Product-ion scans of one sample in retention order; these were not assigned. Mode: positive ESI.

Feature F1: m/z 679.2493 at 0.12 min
      Ion m/z    norm. int.
---------------------------
     365.1369         1.000
     337.1049         0.595
     366.1391         0.236
     338.1086         0.129
     391.0872         0.026
     367.1420         0.025
     365.0652         0.020

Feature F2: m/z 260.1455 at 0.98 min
      Ion m/z    norm. int.
---------------------------
     171.0858         1.000
     180.0906         0.485
     217.0744         0.447
     118.0461         0.240
     199.0638         0.200
     127.0514         0.142
     144.0617         0.125
     162.0794         0.110
     235.0857         0.100
     125.0957         0.078
     151.0697         0.061
     173.0508         0.046
     218.0785         0.042
     135.0567         0.042
     181.0533         0.042
     109.0419         0.040
     191.0582         0.029
     143.1082         0.029

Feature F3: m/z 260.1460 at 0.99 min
      Ion m/z    norm. int.
---------------------------
     171.0858         1.000
     180.0902         0.472
     217.0744         0.457
     118.0471         0.218
     199.0641         0.217
     144.0624         0.156
     162.0813         0.129
     127.0514         0.114
     125.0963         0.083
     235.0848         0.079
     151.0696         0.067
     181.0549         0.051
     159.0328         0.049
     143.1061         0.049
     177.0435         0.044
     145.0168         0.043
     173.0476         0.042
     191.0599         0.042

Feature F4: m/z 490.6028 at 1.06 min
      Ion m/z    norm. int.
---------------------------
     337.1045         1.000
     149.0596         0.235
     329.1272         0.232
     217.0742         0.147
     171.0845         0.084
     235.0834         0.073
     180.0917         0.072
     205.0362         0.070
     311.1187         0.064
     105.0331         0.052
     329.1664         0.051
     334.0927         0.049
     297.1055         0.045

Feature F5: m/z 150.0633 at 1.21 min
      Ion m/z    norm. int.
---------------------------
     105.0363         1.000
      95.0483         0.264
      77.0395         0.260
     106.0372         0.179
      98.9713         0.033

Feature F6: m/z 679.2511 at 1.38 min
      Ion m/z    norm. int.
---------------------------
     365.1361         1.000
     337.1047         0.527
     366.1395         0.240
     338.1081         0.098
     367.1425         0.032

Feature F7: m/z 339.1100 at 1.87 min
      Ion m/z    norm. int.
---------------------------
     337.1036         1.000
     105.0325         0.298
     163.0756         0.221
     339.1122         0.068
     217.0377         0.050
     197.0118         0.047
     219.0541         0.039
     151.0361         0.037
     215.0251         0.034
     169.0499         0.033
     141.0530         0.033

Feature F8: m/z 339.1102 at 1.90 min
      Ion m/z    norm. int.
---------------------------
     337.1052         1.000
     105.0333         0.374
     163.0743         0.162
     217.0403         0.068
     339.1078         0.053
     235.0483         0.048
     169.0488         0.047
     219.0594         0.043

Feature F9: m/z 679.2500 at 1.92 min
      Ion m/z    norm. int.
---------------------------
     365.1349         1.000
     337.1045         0.580
     366.1381         0.279
     338.1054         0.111
     467.1837         0.027
     367.1413         0.022
     483.1541         0.021

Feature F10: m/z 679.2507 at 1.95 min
      Ion m/z    norm. int.
---------------------------
     365.1349         1.000
     337.1035         0.483
     366.1374         0.216
     338.1080         0.079
     367.1396         0.034
     467.1835         0.022

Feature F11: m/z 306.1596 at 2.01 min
      Ion m/z    norm. int.
---------------------------
     306.1586         1.000
     137.0585         0.815
     138.0629         0.267
     105.0316         0.133
     155.0346         0.096
     214.9995         0.092
     196.9912         0.074
     122.0356         0.067

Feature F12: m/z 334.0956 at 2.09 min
      Ion m/z    norm. int.
---------------------------
     149.0594         1.000
     105.0327         0.273
     150.0623         0.112

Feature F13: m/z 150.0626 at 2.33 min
      Ion m/z    norm. int.
---------------------------
     105.0341         1.000
      95.0490         0.330
      77.0387         0.182
     106.0382         0.165
     150.0621         0.047
     123.0797         0.035

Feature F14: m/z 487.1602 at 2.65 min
      Ion m/z    norm. int.
---------------------------
     301.0721         1.000
     209.0777         0.396
     302.0731         0.128
     210.0819         0.049
     303.0718         0.040
     261.0657         0.034
     299.1136         0.029

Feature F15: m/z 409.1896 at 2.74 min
      Ion m/z    norm. int.
---------------------------
     409.1953         1.000
     391.1916         0.812
     124.0387         0.225
     268.0797         0.224
     109.0279         0.149
     392.1953         0.148
     141.0528         0.080
     407.1814         0.072
     106.0291         0.060
     393.2007         0.046
     250.0703         0.045
     237.1118         0.033
     276.1442         0.032
     158.9962         0.028
     149.0960         0.027
     127.0382         0.025
     167.0688         0.025
     223.0923         0.023

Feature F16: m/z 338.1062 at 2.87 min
      Ion m/z    norm. int.
---------------------------
     143.1171         1.000
     181.0490         0.585
     120.0798         0.458
     338.1097         0.411
      72.0802         0.222
     237.0264         0.176
     166.0827         0.160
     105.0323         0.140
     123.0812         0.124
     167.0645         0.105
     219.0173         0.105
     110.0714         0.104
      73.0844         0.100
     163.0732         0.099
     234.1187         0.099
     171.1092         0.088
     321.1277         0.088
     215.0231         0.085

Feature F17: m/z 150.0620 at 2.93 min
      Ion m/z    norm. int.
---------------------------
     105.0348         1.000
      95.0481         0.393
      77.0388         0.239
     106.0398         0.086
     107.0739         0.044
      96.0526         0.040
      91.0557         0.028

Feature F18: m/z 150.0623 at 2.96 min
      Ion m/z    norm. int.
---------------------------
     105.0348         1.000
      95.0483         0.369
      77.0390         0.249
     106.0371         0.105
     107.0478         0.046
      91.0516         0.031
     124.9864         0.026
      79.0544         0.026

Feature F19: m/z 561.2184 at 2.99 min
      Ion m/z    norm. int.
---------------------------
     387.1305         1.000
     249.0633         0.832
     231.0527         0.401
     388.1343         0.179
     213.0421         0.107
     250.0668         0.074
     405.1408         0.053
     389.1368         0.037
     232.0559         0.031
     279.0949         0.031
     296.1226         0.029
     262.0703         0.028
      86.0961         0.024
     337.1018         0.023
     267.0726         0.023

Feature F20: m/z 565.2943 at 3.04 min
      Ion m/z    norm. int.
---------------------------
     337.1019         1.000
     167.0698         0.706
     323.1429         0.420
     217.0852         0.355
     231.0999         0.290
     267.1553         0.248
     321.1302         0.240
     383.1424         0.232
     253.1380         0.208
      86.0964         0.195
     387.1415         0.195
     563.1852         0.192
     251.1233         0.184
     249.1104         0.180
     338.1065         0.160
     296.1226         0.157
     283.1481         0.154
     219.0994         0.142

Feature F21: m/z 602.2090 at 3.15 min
      Ion m/z    norm. int.
---------------------------
     249.1106         1.000
     250.1139         0.171
     291.1185         0.077
     167.0682         0.058
     251.1225         0.029
     219.0982         0.026
     365.1320         0.024
     337.1002         0.023
     237.1082         0.022
     187.0738         0.021

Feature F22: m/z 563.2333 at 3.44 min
      Ion m/z    norm. int.
---------------------------
     319.1039         1.000
     301.0941         0.337
     263.0782         0.242
     320.1068         0.149
     245.0673         0.125
     563.2315         0.075
     247.0933         0.068
     267.1537         0.054
     302.0970         0.050
     337.1030         0.035
     321.1172         0.034
     227.0583         0.028
     285.1304         0.024
     281.0891         0.021
     264.0805         0.020

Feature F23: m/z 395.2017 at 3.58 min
      Ion m/z    norm. int.
---------------------------
     395.2014         1.000
     393.1867         0.218
     167.0711         0.099
     181.0480         0.088
     178.0603         0.062
     163.1108         0.054
     197.0435         0.043
     109.0644         0.043
     209.1168         0.042
     151.0388         0.041
     263.0782         0.040
     393.1456         0.040
     259.0793         0.038
     137.0576         0.037
     153.0911         0.037
     235.1022         0.037
     377.1937         0.036
     141.0536         0.036

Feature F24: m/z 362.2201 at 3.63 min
      Ion m/z    norm. int.
---------------------------
     163.0739         1.000
     105.0324         0.772
     345.1795         0.285
     164.0775         0.126
     233.0887         0.122
     167.0686         0.096
      89.0602         0.093
     181.0470         0.093
     137.0583         0.088
      97.0643         0.063
     106.0360         0.062
     135.0779         0.057
     151.0718         0.053
     183.1040         0.053
     157.0887         0.052
     149.0608         0.050
     109.0613         0.045
     125.0559         0.045

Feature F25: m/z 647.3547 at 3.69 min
      Ion m/z    norm. int.
---------------------------
     230.0686         1.000
     337.1011         0.933
     385.1663         0.282
     201.1219         0.255
     335.1795         0.224
     437.1432         0.209
     203.0645         0.208
     149.0585         0.186
      86.0960         0.174
     403.1787         0.165
     173.1266         0.163
     181.0477         0.122
     316.1479         0.121
     285.0629         0.115
     338.1013         0.096
     436.1618         0.094
     267.0526         0.085
     421.1444         0.081

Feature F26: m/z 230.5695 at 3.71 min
      Ion m/z    norm. int.
---------------------------
     105.0330         1.000
     215.0204         0.733
     149.0580         0.565
     197.0101         0.521
     178.9999         0.260
      95.0482         0.114
     160.9895         0.103
     106.0365         0.100
     150.0618         0.084
      77.0384         0.075
     216.0238         0.072
     163.0262         0.057
     198.0130         0.040
     181.0360         0.036
     180.0030         0.026
     119.0000         0.025
     116.9998         0.024
     145.0163         0.023

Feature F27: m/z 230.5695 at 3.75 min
      Ion m/z    norm. int.
---------------------------
     105.0325         1.000
     215.0205         0.602
     149.0581         0.494
     197.0100         0.424
     178.9998         0.218
     106.0365         0.115
      95.0488         0.105
     150.0612         0.103
     160.9893         0.084
      77.0382         0.060
     216.0240         0.049
     163.0261         0.043
     198.0151         0.028
     119.0030         0.027
     181.0373         0.021
     137.0093         0.021

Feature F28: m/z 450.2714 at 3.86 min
      Ion m/z    norm. int.
---------------------------
     275.0752         1.000
     181.0496         0.810
     233.0736         0.731
     209.0670         0.724
     123.0800         0.631
     149.0571         0.609
     197.0101         0.566
     167.0684         0.559
     125.0944         0.516
     257.0619         0.495
     447.1964         0.488
     105.0326         0.455
     335.1109         0.441
     163.0731         0.401
     434.2248         0.394
     133.0835         0.387
     137.0935         0.384
     120.0815         0.373

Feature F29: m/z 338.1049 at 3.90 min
      Ion m/z    norm. int.
---------------------------
     215.0208         1.000
     336.1825         0.992
     197.0105         0.531
     335.1787         0.437
     338.1035         0.232
     178.9992         0.206
     109.0632         0.190
     267.0505         0.186
     285.0622         0.173
     149.0582         0.152
     135.0808         0.150
     137.0612         0.130
     160.9895         0.128
     121.0997         0.118
     105.0316         0.116
     107.0848         0.110
     189.0889         0.108
     125.0946         0.094

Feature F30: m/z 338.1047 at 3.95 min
      Ion m/z    norm. int.
---------------------------
     338.1071         1.000
     215.0206         0.515
     336.1823         0.335
     197.0114         0.327
     163.0717         0.324
     178.9991         0.317
     135.0777         0.207
     149.0953         0.164
     131.0843         0.163
     161.0954         0.161
     335.1785         0.157
     159.1161         0.156
     215.1268         0.151
     285.0578         0.150
     151.0380         0.147
     145.1017         0.145
     267.0535         0.141
     107.0840         0.139

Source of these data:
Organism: Homo sapiens
Instrument: maXis
Preparation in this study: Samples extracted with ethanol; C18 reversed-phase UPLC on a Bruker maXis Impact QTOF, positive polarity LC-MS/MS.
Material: oral cavity swab
Clinical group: healthy late preterm infant
Method: C18 RP-UPLC maXis Impact positive mode
Accession: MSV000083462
